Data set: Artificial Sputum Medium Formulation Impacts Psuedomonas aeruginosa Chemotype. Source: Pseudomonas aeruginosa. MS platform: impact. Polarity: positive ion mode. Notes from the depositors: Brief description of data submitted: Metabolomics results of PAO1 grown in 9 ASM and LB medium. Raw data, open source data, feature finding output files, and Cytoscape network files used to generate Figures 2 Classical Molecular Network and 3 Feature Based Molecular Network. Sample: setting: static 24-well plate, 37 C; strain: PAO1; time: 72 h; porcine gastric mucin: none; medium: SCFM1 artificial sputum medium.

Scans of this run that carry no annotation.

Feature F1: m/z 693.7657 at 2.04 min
strong (>30%): 693.7656
medium (5-30%): 663.2451 671.7529 672.2548 678.7597 679.2621 684.7616 685.2588 685.7607
weak (<5%): 98.0589 330.1310 375.1301 416.1566 461.1780 558.2280 600.2498 641.2300 647.7411 648.2403 649.2465 649.7462 654.2404 654.7390 656.7482 657.2529 657.7519 662.7487 663.7454 670.2530 670.7555 671.2587 672.7570 673.2595 676.2522 679.7615 686.2549

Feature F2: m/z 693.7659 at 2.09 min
strong (>30%): 693.7659
medium (5-30%): 663.2433 671.7549 672.2550 678.7599 679.2634 684.7604 685.2601 685.7598
weak (<5%): 98.0593 100.0392 330.1320 461.1786 558.2347 639.2321 641.2383 641.7352 647.7429 648.2429 649.7430 653.7408 654.2376 654.7343 656.7515 657.2502 657.7532 658.2553 662.7467 663.7524 670.2542 670.7511 671.2609 672.7586 676.2531 679.7640 686.2634

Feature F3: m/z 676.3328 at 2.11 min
strong (>30%): 611.8109 612.3135 667.3283 676.3327
medium (5-30%): 612.8138 667.8291 668.3267
weak (<5%): 84.0811 129.1014 130.0500 136.0749 167.1154 185.1287 247.1064 489.2646 544.2819 553.7811 589.3091 597.8167 598.3198 603.2980 603.8096 613.3196 613.8146 644.8165 648.2712 649.8127 653.3279 653.8269 657.7771 658.2720 659.3181 668.8336 669.7543 670.7707 671.7553

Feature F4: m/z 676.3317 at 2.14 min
strong (>30%): 611.8116 612.3114 667.3282 676.3313
medium (5-30%): 136.0748 612.8160 613.3161 653.8263 667.8273 668.3290 668.8295
weak (<5%): 84.0793 86.0586 113.0704 114.0541 129.1017 130.0486 167.1160 245.1325 247.1084 544.2730 544.7855 589.7934 590.2989 594.2957 597.8030 602.8027 603.8096 614.3056 644.8162 645.3157 650.7955 653.3315 669.7885 670.7758 671.2799

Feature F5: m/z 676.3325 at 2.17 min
strong (>30%): 611.8116 612.3116 667.3287 676.3326
medium (5-30%): 129.1030 136.0770 167.1183 612.8145 613.3209 645.3121 667.8254 668.3313 670.7734 671.2648 674.3038
weak (<5%): 84.0802 113.0727 185.1284 544.7788 550.7058 589.2916 590.3040 597.2284 597.8163 602.8138 603.2941 617.2998 649.2659 652.3237 654.3231 656.2765 657.2790 657.7709 658.8143 668.8243 670.2520

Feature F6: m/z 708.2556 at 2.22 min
strong (>30%): 677.2536 677.7568 686.2603 686.7641 699.2491 699.7518
medium (5-30%): 84.0820 256.0717 269.0787 342.1084 520.2095 534.2112 637.2376 640.2404 655.2408 655.7427 662.2504 662.7509 664.2455 664.7476 667.8033 668.2527 668.7484 670.2416 671.2596 678.2552 678.7612 685.2614 685.7526 687.2647 690.2450 690.7501 694.7745 700.2533 705.7545 708.2581

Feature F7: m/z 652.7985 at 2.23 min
strong (>30%): 652.7970
medium (5-30%): 167.1181 645.2939
weak (<5%): 98.0621 185.1264 214.1198 224.1410 228.1324 301.1192 394.1653 409.6716 417.1452 489.2027 498.7135 507.2248 516.2397 534.2432 577.7574 588.7709 589.3024 589.8214 594.7717 597.2794 601.2837 623.7963 629.7950 630.7791 631.2932 638.3113 638.7988 639.3021 643.2562 643.7991 644.2940 644.8023 645.7834

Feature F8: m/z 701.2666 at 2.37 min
strong (>30%): 701.2651
medium (5-30%): 251.0554 321.2065 419.0956 461.4980 494.6771 507.6860 543.2387 563.7233 584.7123 618.2673 621.2462 623.2239 628.7830 635.2432 638.2606 641.7383 642.7304 645.3237 652.7203 654.2667 655.2355 670.2530 674.2467 674.7432 678.2557 679.2463 679.3238 679.7646 685.2570 686.2587 687.2756 692.2672 692.7662 693.2677 696.2343

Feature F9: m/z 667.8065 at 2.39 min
strong (>30%): 667.8059
medium (5-30%): 658.7941 659.2947
weak (<5%): 84.0424 113.0687 114.0545 129.1018 130.0877 141.1025 167.0830 175.1056 185.1317 247.1050 323.0852 330.1505 344.1509 423.6833 479.1732 599.7798 617.7866 618.2896 627.7869 628.2758 636.2932 636.7924 641.3024 644.7959 645.3163 645.7883 646.2973 647.2930 649.8040 650.2917 650.7861 653.3158 653.8047

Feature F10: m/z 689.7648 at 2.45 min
strong (>30%): 689.7650
medium (5-30%): 139.0886 200.1016 286.1779 287.1404 321.1831 376.1772 389.1431 416.1468 440.1935 443.2283 554.7129 556.2109 568.3134 585.2264 595.7925 636.7502 646.7335 658.2557 662.7514 666.7642 667.7603 668.2552 668.7392 671.2579 672.2768 672.3463 672.5234 674.7571 679.7713 679.8676 680.2504 680.7647 681.2576 681.7620 687.8304

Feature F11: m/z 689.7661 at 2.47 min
strong (>30%): 689.7661
medium (5-30%): 84.0791 112.0856 136.0797 185.1290 282.1813 373.0097 387.2697 402.2055 407.1248 411.7871 503.1794 562.1988 600.7183 602.2316 610.3916 618.2325 627.2294 645.7365 649.7292 658.2894 658.7363 659.2363 667.2580 667.7411 668.2487 668.7505 672.2640 674.2558 675.2696 679.2907 680.2600 680.7698 681.2625 681.7585 687.8309

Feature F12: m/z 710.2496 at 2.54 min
strong (>30%): 695.2417 696.2427 696.7438 697.2401 710.2473
medium (5-30%): 86.0985 213.1218 342.1806 381.2140 501.2436 558.2328 628.7083 643.7172 656.3379 658.7172 664.2327 668.2187 669.2302 673.2255 673.2493 673.7288 674.2275 677.7392 680.2338 680.7285 686.7447 688.2365 689.2312 695.7332 697.7394 698.2458 701.2407 701.7453 702.2415 702.7308 703.2405

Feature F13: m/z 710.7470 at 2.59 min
strong (>30%): 710.7422
medium (5-30%): 110.0747 437.0871 521.1570 544.6741 577.6797 628.6996 651.6977 652.2349 665.7339 666.2292 670.7098 671.7207 673.2310 673.7353 674.2319 675.2270 686.2395 686.7441 688.2347 688.7285 690.2448 695.2418 695.7419 696.2400 696.7342 697.2380 697.7418 698.2485 701.2477 701.7399 702.2409 702.7437 703.2419 703.7490
weak (<5%): 672.7240

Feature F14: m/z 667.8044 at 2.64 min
strong (>30%): 667.8051
medium (5-30%): 84.0820 354.1605 546.2585 599.7694 641.2888 653.8055 658.7987 659.2955
weak (<5%): 86.0575 126.0618 130.0853 141.0723 185.1217 190.0591 211.1163 229.1141 286.1368 305.1785 326.1618 367.6597 374.1479 391.2303 409.1907 444.1648 466.2244 506.6572 515.7449 559.2117 586.7625 603.2875 631.2915 632.2889 645.3002 657.5876 659.8143

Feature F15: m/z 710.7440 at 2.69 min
strong (>30%): 695.2396 695.7374 696.2377 710.7424
medium (5-30%): 269.1263 457.2427 559.2191 643.2222 673.7189 674.2341 674.7273 675.7277 679.2283 679.7310 680.2309 681.7318 686.2288 686.7357 687.2365 687.7302 688.2319 688.7181 688.7468 689.2443 693.7273 696.7366 697.2410 697.7383 698.2467 701.2477 701.7404 702.2316 702.7390 703.2485 703.7391 704.2455

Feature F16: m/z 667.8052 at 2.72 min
strong (>30%): 667.8029
medium (5-30%): 84.0792 110.0574 167.1178 555.3135 562.7857 653.8030 658.3038 658.7986
weak (<5%): 74.0596 113.0689 129.1021 136.0754 159.0819 163.0700 185.1312 199.1491 238.0867 252.1294 279.1358 306.1479 330.1445 343.1657 370.2368 416.2268 418.9817 431.0935 474.2478 508.2209 540.2394 544.2964 548.7503 586.2744 635.2982 641.2716 644.8094

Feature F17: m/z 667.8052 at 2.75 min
strong (>30%): 667.8069
medium (5-30%): 72.0792 84.0786 94.0303 114.0531 129.1007 132.1058 169.0980 186.1107 281.1510 312.1927 341.1073 353.1503 378.1977 383.2070 417.1419 444.7137 459.2676 552.2609 555.3207 608.7729 614.7769 630.8580 644.7950 646.3050 654.3027 658.0255 658.3082 658.7973 659.8073
weak (<5%): 152.0355 316.1284 375.2023 516.7332 595.2214 622.3002

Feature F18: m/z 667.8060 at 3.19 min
strong (>30%): 667.8065
medium (5-30%): 86.0943 104.0527 114.0965 128.1117 129.0975 136.0759 151.0911 167.1175 168.1243 169.1335 183.1560 191.1165 199.1766 211.1434 227.1435 229.1542 261.0897 277.1246 307.1287 341.1932 342.7629 367.7893 417.7411 423.1836 535.2401 556.3188 616.2986 636.2914 637.3070 650.2916 651.3849 653.3222 658.7958 658.8476
weak (<5%): 159.0936

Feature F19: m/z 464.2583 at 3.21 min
strong (>30%): 86.0958 128.1064 157.0965 241.1908
medium (5-30%): 72.0818 112.0744 120.0821 129.1115 136.0768 158.0997 170.0612 183.1500 184.1527 185.0920 189.1241 194.1155 195.1804 196.1330 199.1443 199.1808 210.0744 211.1446 212.1281 213.1297 217.1384 227.1755 230.1390 231.1346 240.1236 248.1517 269.1855 313.1591 315.1532 325.2148 344.2215 384.1349

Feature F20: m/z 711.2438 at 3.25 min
strong (>30%): 695.7403 696.2437 696.7285 701.7402 711.2461
medium (5-30%): 84.0827 214.1122 304.1490 326.2131 367.2074 390.1801 494.1494 521.1616 524.1849 531.6872 547.5734 596.2742 602.1876 625.2181 642.7086 644.7269 673.7212 674.2230 675.7203 679.7229 686.7322 687.2362 688.2383 689.2399 695.2486 697.2510 697.7370 698.2360 702.2465 702.7249 703.7541

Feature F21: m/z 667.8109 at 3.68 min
strong (>30%): 667.8119
medium (5-30%): 84.0773 86.0314 86.0950 129.1029 136.0760 157.0772 159.0963 199.1087 227.1020 258.1069 293.1138 306.1459 308.1263 321.1843 328.1577 383.6888 393.1364 486.2094 493.8485 505.7380 509.8173 549.2779 552.7778 573.7606 623.2850 634.7752 636.2897 637.7854 644.8021 645.3020 650.2889 653.3208 658.3041 658.7889 659.3067

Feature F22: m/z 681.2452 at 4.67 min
strong (>30%): 352.1158 353.1191
medium (5-30%): 325.0674 334.1136 337.2549 350.0995 351.1071 354.1287
weak (<5%): 210.0798 214.0940 215.1180 289.0647 300.9995 327.1551 347.0502 351.0852 354.1959 357.1061 383.9389 385.1183 389.1825 395.6848 412.2881 422.1466 423.2408 425.1630 439.1112 448.3135 468.1454 488.2963 504.2642 513.2506 514.1646 520.2338 527.6666 530.9518

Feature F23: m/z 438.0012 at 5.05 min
strong (>30%): 289.0094 333.9887
medium (5-30%): 98.0641 124.9353 251.0900 260.1620 273.9820 274.9948 276.9294 287.0142 290.0127 301.0073 307.0215 325.1012 334.9937 377.9816
weak (<5%): 133.9781 151.0160 157.0869 167.1097 172.9395 186.0356 213.0470 231.0725 240.0778 278.9212 281.8848 284.9755 288.0173 295.1886 300.0016 309.1250 315.9465 318.9675 378.9849 388.2320

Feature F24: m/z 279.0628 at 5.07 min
strong (>30%): 100.0209
medium (5-30%): 98.9748 99.0135 116.9870 141.1101 156.8870 160.9898 162.0751 174.8977 176.9891 180.0481 192.0438 193.1039 242.1589 250.1115
weak (<5%): 114.0378 129.0696 144.9605 175.9028 180.0296 190.0323 204.0492 222.0191 230.0283 262.1089

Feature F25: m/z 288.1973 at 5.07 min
strong (>30%): 159.0681 269.1003 270.1852
medium (5-30%): 160.0727 172.0755 175.0166 184.0781 184.1107 212.1044 213.1126 268.0967 271.1892 288.1942
weak (<5%): 69.0337 98.9740 99.0448 127.0171 127.9966 131.0586 131.9505 147.0665 158.0574 169.0306 185.0847 198.0894 199.0987 201.1074 203.0926 211.0893 228.2347 247.1550 270.1046 271.1566 271.9926 272.1928 286.1752

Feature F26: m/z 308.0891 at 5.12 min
strong (>30%): 171.0688 308.0900
medium (5-30%): 128.0480 132.0588 143.0351 143.0522 147.1139 158.9984 159.0659 160.9821 163.0700 164.0598 175.9857 181.0697 183.0681 188.0745 189.0735 189.8597 190.1113 193.0796 195.1698 197.9863 203.0268 204.0734 206.9604 208.0670 225.1257 233.1314 238.0805 247.1296 252.0685 268.1344 283.1363

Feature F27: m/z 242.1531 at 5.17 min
strong (>30%): 98.9743 159.0676 184.0747 242.1527
medium (5-30%): 99.9783 158.0603 160.0744 168.0804 172.0752 185.0815 186.0901 198.0905 199.0947
weak (<5%): 116.9859 117.0296 130.0710 134.9822 136.0082 140.0019 143.0719 144.0363 145.0552 145.0986 151.9770 155.0610 158.9972 163.0641 164.1089 170.0614 173.0772 174.0862 179.0569 183.0669 212.1125 213.1156 216.1743

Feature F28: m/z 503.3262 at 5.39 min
strong (>30%): 244.1690 260.1642
medium (5-30%): 242.1546 245.1729 261.1675
weak (<5%): 159.0694 243.1569 246.1753 262.1683

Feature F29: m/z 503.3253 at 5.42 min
strong (>30%): 244.1681 260.1634
medium (5-30%): 242.1538 245.1722 261.1671
weak (<5%): 159.0704 243.1550 246.1744 262.1725

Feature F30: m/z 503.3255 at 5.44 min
strong (>30%): 244.1684 260.1636
medium (5-30%): 242.1535 245.1720 261.1674
weak (<5%): 159.0669 243.1570 246.1770 262.1707
